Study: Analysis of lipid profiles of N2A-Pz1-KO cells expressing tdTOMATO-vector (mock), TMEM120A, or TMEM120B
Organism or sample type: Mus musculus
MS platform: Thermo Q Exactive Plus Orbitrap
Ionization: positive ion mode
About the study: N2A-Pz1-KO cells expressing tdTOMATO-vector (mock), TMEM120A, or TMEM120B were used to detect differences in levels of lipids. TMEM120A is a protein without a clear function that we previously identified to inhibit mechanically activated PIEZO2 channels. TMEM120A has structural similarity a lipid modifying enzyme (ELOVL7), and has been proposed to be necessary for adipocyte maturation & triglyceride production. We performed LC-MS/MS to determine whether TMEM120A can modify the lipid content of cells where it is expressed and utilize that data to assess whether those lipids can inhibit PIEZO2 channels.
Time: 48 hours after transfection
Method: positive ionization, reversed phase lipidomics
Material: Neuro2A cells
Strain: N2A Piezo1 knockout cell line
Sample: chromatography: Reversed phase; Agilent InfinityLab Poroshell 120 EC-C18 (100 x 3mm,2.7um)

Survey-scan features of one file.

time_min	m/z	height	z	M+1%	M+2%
14.01	684.2020	1.5e6	1	70	45
14.01	1540.1637	1.2e6	1	77	-
14.01	844.6385	9.4e5	1	48	-
14.01	707.5673	5.6e5	-	-	-
14.01	863.7193	5.6e5	-	-	-
14.01	309.2265	4.7e5	-	-	-
14.01	851.6557	4.5e5	-	-	-
14.02	311.3303	1.6e6	1	29	-
14.02	756.6340	9.5e5	1	58	-
14.02	608.5243	8.0e5	-	-	-
14.02	1544.2338	6.6e5	1	107	78
14.02	529.4611	6.1e5	-	-	-
14.02	890.6470	5.3e5	-	-	-
14.02	1466.1452	4.4e5	-	-	-
14.02	1477.1743	3.2e5	-	-	-
14.04	1557.1613	1.6e6	-	-	-
14.04	761.6427	1.6e6	1	31	-
14.04	481.5087	1.3e6	1	45	-
14.04	1583.1781	8.0e5	-	-	-
14.04	1517.1669	7.4e5	-	-	-
14.04	1581.1635	6.7e5	-	-	-
14.04	485.4543	4.2e5	-	-	-
14.05	800.1073	1.2e6	-	-	-
14.05	888.3256	8.9e5	-	-	-
14.05	784.6207	7.5e5	-	-	-
14.05	721.5579	7.5e5	-	-	-
14.05	1507.1447	5.9e5	-	-	-
14.05	816.5503	4.7e5	-	-	-
14.06	872.6367	1.4e6	1	66	-
14.06	737.5460	1.2e6	1	32	-
14.06	779.1027	1.1e6	-	-	-
14.06	850.6521	6.4e5	-	-	-
14.06	1610.2613	6.2e5	1	121	91
14.06	792.6459	4.4e5	-	-	-
14.06	694.4951	4.0e5	-	-	-
14.06	329.3408	3.5e5	-	-	-
14.06	251.1847	3.2e5	-	-	-
14.06	766.6109	3.2e5	-	-	-
14.08	1492.1643	1.7e6	1	102	38
14.08	889.7356	1.7e6	1	60	26
14.08	1556.1574	1.6e6	-	-	-
14.08	1582.1729	1.3e6	-	-	-
14.08	875.7201	1.3e6	1	59	-
14.08	1516.1617	1.1e6	-	-	-
14.08	1584.2274	9.5e5	1	77	-
14.08	548.5396	8.5e5	-	-	-
14.08	1409.0511	7.6e5	1	93	-
14.08	779.5928	5.4e5	-	-	-
14.08	1625.2261	4.7e5	1	160	-
14.08	570.5090	3.7e5	-	-	-
14.08	1476.1707	3.7e5	-	-	-
14.08	609.5277	3.5e5	-	-	-
14.09	1600.2232	1.8e6	1	72	-
14.09	720.5555	1.4e6	-	-	-
14.09	484.4508	1.1e6	-	-	-
14.09	1543.1840	8.7e5	-	-	-
14.09	1589.2264	5.8e5	-	-	-
14.09	1636.2806	5.3e5	-	-	-
14.09	776.6329	5.1e5	-	-	-
14.09	821.5868	5.0e5	-	-	-
14.09	607.3906	3.6e5	-	-	-
14.10	1343.9293	1.8e6	1	57	-
14.10	772.5741	1.7e6	-	-	-
14.10	1451.0612	1.7e6	1	89	56
14.10	788.5673	1.5e6	-	-	-
14.10	618.5660	1.3e6	1	46	-
14.10	1473.0427	5.0e5	-	-	-
14.10	778.6211	3.3e5	-	-	-
14.10	1478.0804	2.9e5	-	-	-
14.12	1558.1703	1.2e6	1	80	-
14.12	1587.2479	1.2e6	-	-	-
14.12	524.4751	9.9e5	-	-	-
14.12	723.5111	7.7e5	1	61	-
14.12	541.4823	6.9e5	-	-	-
14.12	780.6101	4.4e5	-	-	-
14.12	1548.2340	4.1e5	1	112	-
14.12	787.9105	3.6e5	-	-	-
14.12	870.6556	3.5e5	-	-	-
14.13	1536.1781	1.2e6	-	-	-
14.13	1584.1863	8.5e5	1	81	57
14.13	827.6344	7.4e5	-	-	-
14.13	807.6300	6.0e5	-	-	-
14.13	551.3074	5.9e5	-	-	-
14.13	1544.1930	5.5e5	-	-	-
14.13	1506.1413	4.7e5	-	-	-
14.13	1508.1538	4.2e5	-	-	-
14.14	1542.1795	1.1e6	-	-	-
14.14	820.5837	8.4e5	-	-	-
14.14	814.6710	7.3e5	-	-	-
14.14	1500.1329	5.4e5	1	68	-
14.14	686.5560	5.3e5	-	-	-
14.14	722.5266	4.7e5	-	-	-
14.14	1474.0465	4.6e5	-	-	-
14.14	1568.1954	4.2e5	-	-	-
14.14	605.5338	3.9e5	-	-	-
14.14	898.6516	2.4e5	-	-	-
14.16	1518.1789	1.1e6	1	98	-
14.16	1020.3457	7.5e5	1	49	-
14.16	813.1165	6.7e5	-	-	-
14.16	683.4893	5.2e5	-	-	-
14.16	1477.0770	4.6e5	-	-	-
14.16	782.6503	3.8e5	-	-	-
14.17	982.2698	1.3e6	1	33	-
14.17	826.6311	1.0e6	-	-	-
14.17	874.6874	7.8e5	1	63	-
14.17	1493.1296	6.1e5	1	86	-
14.17	1517.1312	4.7e5	-	-	-
14.17	776.5561	4.4e5	-	-	-
14.17	549.5428	3.7e5	-	-	-
14.17	650.0050	2.3e5	-	-	-
14.18	732.5789	1.4e6	-	-	-
14.18	1586.2433	1.4e6	-	-	-
14.18	777.6195	1.1e6	-	-	-
14.18	1629.2576	9.7e5	1	65	27
14.18	1537.1844	7.1e5	-	-	-
14.18	563.4642	6.7e5	-	-	-
14.18	1545.1977	4.4e5	-	-	-
14.18	847.6890	4.0e5	-	-	-
14.18	973.7366	4.0e5	-	-	-
14.18	826.5708	3.3e5	-	-	-
14.18	920.6361	2.7e5	-	-	-
14.20	1560.1852	9.8e5	1	82	48
14.20	1339.8814	9.3e5	1	71	-
14.20	806.6259	8.6e5	-	-	-
14.20	721.5060	5.4e5	-	-	-
14.20	946.7175	4.0e5	-	-	-
14.20	901.7357	2.7e5	-	-	-
14.20	574.5556	2.7e5	-	-	-
14.21	1492.1280	5.9e5	-	-	-
14.21	818.5666	4.5e5	-	-	-
14.21	693.5616	3.2e5	-	-	-
14.21	777.5594	3.1e5	-	-	-
14.21	949.7290	3.0e5	-	-	-
14.21	251.1849	2.5e5	-	-	-
14.22	781.5932	1.8e6	-	-	-
14.22	592.5658	1.4e6	1	43	-
14.22	1628.2534	1.0e6	-	-	-
14.22	285.2420	9.4e5	-	-	-
14.22	314.2766	4.2e5	-	-	-
14.22	1511.2128	4.0e5	-	-	-
14.22	831.6939	3.3e5	-	-	-
14.22	564.4677	2.8e5	-	-	-
14.24	644.5819	1.0e6	1	41	-
14.24	748.6541	5.8e5	-	-	-
14.24	972.7336	5.8e5	-	-	-
14.24	605.5498	5.0e5	-	-	-
14.24	574.4828	4.1e5	-	-	-
14.24	915.7513	3.9e5	-	-	-
14.24	860.6365	3.4e5	-	-	-
14.24	1518.1395	2.9e5	-	-	-
14.24	203.6559	2.1e5	-	-	-
14.25	1497.2368	8.7e5	-	-	-
14.25	567.4979	7.6e5	-	-	-
14.25	658.5401	7.6e5	1	61	-
14.25	1495.1826	4.1e5	-	-	-
14.25	918.6784	3.6e5	-	-	-
14.25	605.5348	3.3e5	-	-	-
14.25	1613.2641	2.4e5	-	-	-
14.26	549.4876	1.8e6	1	41	-
14.26	865.6508	8.1e5	-	-	-
14.26	311.2577	5.8e5	-	-	-
14.26	790.5378	2.8e5	-	-	-
14.28	1060.2817	1.5e6	1	44	-
14.28	1521.1966	9.2e5	-	-	-
14.28	589.4797	8.7e5	1	43	-
14.28	892.6625	7.4e5	1	53	-
14.28	718.5976	7.3e5	1	66	-
14.28	876.6588	6.7e5	-	-	-
14.28	948.7250	4.4e5	-	-	-
14.28	889.3297	3.6e5	-	-	-
14.28	1341.8880	2.8e5	-	-	-
14.28	879.6873	2.8e5	-	-	-
14.29	758.2213	1.6e6	1	49	36
14.29	1077.3083	9.8e5	1	57	-
14.29	615.4955	6.0e5	-	-	-
14.29	1495.2236	5.9e5	-	-	-
14.29	875.7561	4.5e5	1	62	-
14.29	1498.2409	3.7e5	-	-	-
14.29	632.5246	3.6e5	-	-	-
14.29	897.6383	3.6e5	-	-	-
14.29	1558.2169	3.3e5	-	-	-
14.29	1247.8346	3.1e5	-	-	-
14.29	849.7407	3.1e5	-	-	-
14.29	919.6824	3.1e5	-	-	-
14.29	647.5647	3.1e5	-	-	-
14.30	822.6012	9.8e5	1	56	-
14.30	1496.2325	9.6e5	-	-	-
14.30	1521.2425	7.9e5	-	-	-
14.30	905.3528	5.5e5	1	41	-
14.30	1546.2521	5.2e5	1	88	-
14.30	861.7410	2.9e5	-	-	-
14.30	763.3106	2.8e5	-	-	-
14.32	565.5663	1.8e6	1	44	-
14.32	1520.1921	8.0e5	-	-	-
14.32	1177.8293	6.8e5	1	67	-
14.32	684.5555	6.1e5	1	49	-
14.32	495.5245	4.5e5	-	-	-
14.32	1614.2743	4.2e5	1	76	-
14.32	689.5749	3.9e5	-	-	-
14.32	580.5662	3.3e5	-	-	-
14.32	694.5975	3.3e5	-	-	-
14.33	824.6514	1.8e6	-	-	-
14.33	572.5247	9.5e5	-	-	-
14.33	775.6095	8.7e5	-	-	-
14.33	646.5612	7.2e5	-	-	-
14.33	1575.2859	7.0e5	1	55	-
14.33	480.5137	3.8e5	-	-	-
14.33	1573.2674	3.0e5	-	-	-
14.33	1248.8381	2.4e5	-	-	-
14.34	575.5033	7.5e5	-	-	-
14.34	878.6841	5.1e5	-	-	-
14.34	1546.2097	4.2e5	1	112	-
14.34	593.5138	3.1e5	-	-	-
14.34	346.3329	3.0e5	-	-	-
14.34	1601.2939	2.9e5	-	-	-
14.34	288.2893	2.8e5	-	-	-
14.34	251.1849	2.1e5	-	-	-
14.36	799.6037	1.6e6	-	-	-
14.36	1565.2603	1.3e6	1	45	-
14.36	688.5715	8.2e5	-	-	-
14.36	1507.2240	6.9e5	-	-	-
14.36	774.6841	4.8e5	-	-	-
14.36	1561.2952	4.2e5	1	97	-
14.36	1522.2055	3.5e5	-	-	-
14.36	1478.1495	3.0e5	-	-	-
14.36	696.6135	3.0e5	-	-	-
14.36	1481.2058	2.9e5	-	-	-
14.36	766.6542	2.8e5	-	-	-
14.36	784.6123	2.7e5	-	-	-
14.37	1605.2581	7.1e5	-	-	-
14.37	698.2545	5.9e5	1	52	-
14.37	1571.2169	3.0e5	-	-	-
14.37	720.6141	2.5e5	-	-	-
14.37	665.5111	2.1e5	-	-	-
14.38	877.7078	8.3e5	1	32	-
14.38	809.6496	7.4e5	1	57	-
14.38	1602.2918	2.6e5	-	-	-
14.38	596.6451	2.2e5	-	-	-
14.40	762.6370	1.9e6	1	45	-
14.40	835.6653	1.5e6	-	-	-
14.40	748.5852	7.7e5	1	43	-
14.40	1506.2193	7.6e5	-	-	-
14.40	604.5776	6.8e5	-	-	-
14.40	803.6609	6.2e5	-	-	-
14.40	1574.2825	5.7e5	-	-	-
14.40	1587.3120	4.9e5	1	114	52
14.40	1631.2730	4.3e5	-	-	-
14.40	820.6588	4.3e5	-	-	-
14.40	573.5279	3.7e5	-	-	-
14.40	832.6895	3.7e5	-	-	-
14.40	299.2577	3.5e5	-	-	-
14.40	588.5573	3.2e5	-	-	-
14.40	553.5664	3.1e5	-	-	-
14.40	837.6717	3.0e5	-	-	-
14.40	542.5141	2.5e5	-	-	-
14.41	851.6918	1.6e6	1	28	-
14.41	1606.2647	5.6e5	1	53	-
14.41	845.6472	4.0e5	-	-	-
14.41	576.5066	3.1e5	-	-	-
14.41	1630.3255	3.1e5	-	-	-
14.41	820.6780	3.0e5	-	-	-
14.41	917.7675	2.5e5	-	-	-
14.42	611.5604	1.7e6	1	35	-
14.42	1616.2923	7.6e5	1	90	48
14.42	848.6516	6.0e5	1	64	-
14.42	816.6065	4.7e5	-	-	-
14.42	808.6414	4.2e5	-	-	-
14.42	786.6717	3.4e5	-	-	-
14.44	876.7042	1.5e6	-	-	-
14.44	836.6682	9.0e5	-	-	-
14.44	509.5403	6.1e5	1	35	-
14.44	839.6991	4.3e5	-	-	-
14.45	598.5401	1.3e6	1	41	-
14.45	714.5875	4.8e5	-	-	-
14.45	806.6050	2.8e5	-	-	-
14.45	833.7099	2.7e5	-	-	-
14.45	854.6616	2.7e5	1	70	-
14.45	461.3664	2.5e5	-	-	-
14.46	974.7495	8.9e5	1	80	-
14.46	1632.2849	6.8e5	1	99	53
14.46	834.6572	6.3e5	-	-	-
14.46	1658.3000	3.2e5	1	112	-
14.46	500.3708	2.6e5	-	-	-
14.46	792.6130	2.6e5	-	-	-
14.46	906.6782	2.5e5	-	-	-
14.46	819.5928	2.5e5	-	-	-
14.46	633.6155	2.4e5	-	-	-
14.46	650.0052	2.2e5	-	-	-
14.48	832.2396	1.3e6	1	73	53
14.48	614.5715	1.1e6	-	-	-
14.48	576.5709	7.0e5	-	-	-
14.48	629.5710	6.0e5	1	43	-
14.48	228.2320	2.8e5	-	-	-
14.48	616.5641	2.1e5	-	-	-
14.49	624.5557	1.1e6	1	44	-
14.49	1548.2237	4.0e5	-	-	-
14.49	641.5112	3.5e5	-	-	-
14.49	902.7196	3.3e5	-	-	-
14.49	890.6618	3.2e5	-	-	-
14.49	808.6204	2.7e5	-	-	-
14.49	906.8472	2.7e5	-	-	-
14.50	569.5135	1.7e6	1	36	-
14.50	864.6454	1.3e6	-	-	-
14.50	845.6718	9.8e5	-	-	-
14.50	850.6673	9.6e5	1	58	-
14.50	686.5924	8.7e5	-	-	-
14.50	656.6183	6.8e5	-	-	-
14.50	1071.5833	5.0e5	-	-	-
14.50	828.7024	4.6e5	-	-	-
14.50	600.5195	4.4e5	1	40	-
14.50	343.1537	4.2e5	-	-	-
14.50	716.6758	3.3e5	-	-	-
14.50	296.3308	3.3e5	-	-	-
14.50	388.3417	2.4e5	-	-	-
14.50	794.6423	2.1e5	-	-	-
14.52	826.6681	1.4e6	1	63	-
14.52	285.2421	1.1e6	-	-	-
14.52	602.5863	5.4e5	-	-	-
14.52	798.6808	5.3e5	-	-	-
14.52	977.7600	5.0e5	-	-	-
14.52	637.5758	3.4e5	-	-	-
14.52	932.8631	3.3e5	-	-	-
14.52	805.6506	2.8e5	-	-	-
14.52	846.6938	2.5e5	-	-	-
14.53	621.6004	1.4e6	-	-	-
14.53	824.6160	1.1e6	1	58	-
14.53	228.1956	2.1e5	-	-	-
14.54	670.6337	4.7e5	1	51	-
14.54	572.5613	4.2e5	1	44	-
14.54	669.5658	3.1e5	-	-	-
14.54	790.6866	3.0e5	-	-	-
14.54	550.6283	2.1e5	-	-	-
14.56	640.5875	1.8e6	1	53	-
14.56	801.6198	1.4e6	-	-	-
14.56	784.6216	1.0e6	-	-	-
14.56	682.6339	9.9e5	1	46	-
14.56	677.5685	8.8e5	1	58	-
14.56	976.7565	8.2e5	-	-	-
14.56	628.6022	6.0e5	1	50	-
14.56	687.5956	4.1e5	-	-	-
14.56	772.2732	3.6e5	-	-	-
14.56	1186.0175	3.5e5	-	-	-
14.56	1002.7724	3.1e5	1	68	-
14.56	656.5626	2.6e5	-	-	-
14.56	848.6146	2.6e5	-	-	-
14.56	603.5901	2.3e5	-	-	-
14.57	869.6814	1.9e6	-	-	-
14.57	595.5291	1.6e6	1	46	-
14.57	558.4876	6.0e5	1	38	-
14.57	716.6031	3.9e5	-	-	-
14.57	909.2564	3.3e5	-	-	-
14.57	655.5866	3.0e5	-	-	-
14.57	622.6032	2.7e5	-	-	-
14.57	654.6026	2.2e5	-	-	-
14.57	728.6032	2.2e5	-	-	-
14.58	920.6941	1.0e6	1	55	18
14.58	827.6987	6.6e5	-	-	-
14.58	756.6341	3.4e5	-	-	-
14.58	668.5949	2.5e5	-	-	-
14.58	500.3709	2.4e5	-	-	-
14.60	830.6624	1.9e6	1	54	20
14.60	686.5711	1.8e6	1	62	-
14.60	825.6530	9.8e5	-	-	-
14.60	906.2584	9.6e5	1	90	68
14.60	535.5083	7.8e5	1	48	-
14.60	696.6496	5.0e5	1	46	-
14.60	627.5344	4.0e5	-	-	-
14.60	1212.0334	3.2e5	-	-	-
14.60	538.5194	3.0e5	-	-	-
14.60	399.2503	2.8e5	-	-	-
14.60	642.6028	2.5e5	-	-	-
14.60	1619.3105	2.4e5	-	-	-
14.60	1551.2823	2.2e5	-	-	-
14.60	506.4204	2.2e5	-	-	-
14.60	226.1798	2.0e5	-	-	-
14.61	644.5606	1.5e6	1	48	-
14.61	668.5299	7.5e5	-	-	-
14.61	595.6498	7.4e5	-	-	-
14.61	785.6245	5.9e5	-	-	-
14.61	722.6652	5.5e5	-	-	-
14.61	902.6835	2.7e5	-	-	-
14.61	675.5954	2.0e5	-	-	-
14.62	734.6066	1.5e6	1	59	13
14.62	666.6029	1.5e6	1	59	-
14.62	805.6772	9.3e5	-	-	-
14.62	593.5975	7.9e5	-	-	-
14.62	621.5447	6.3e5	1	59	-
14.62	746.6273	5.7e5	1	55	-
14.62	708.6494	5.6e5	-	-	-
14.62	981.8216	3.5e5	-	-	-
14.62	520.5084	3.4e5	-	-	-
14.62	732.6493	3.0e5	-	-	-
14.64	850.6315	1.1e6	1	68	-
14.64	856.6780	9.9e5	1	57	-
14.64	608.5974	6.5e5	-	-	-
14.64	601.5593	6.0e5	-	-	-
14.64	698.6288	5.7e5	1	68	-
14.64	670.5769	4.8e5	-	-	-
14.64	742.6188	4.2e5	1	50	-
14.64	406.2796	3.7e5	-	-	-
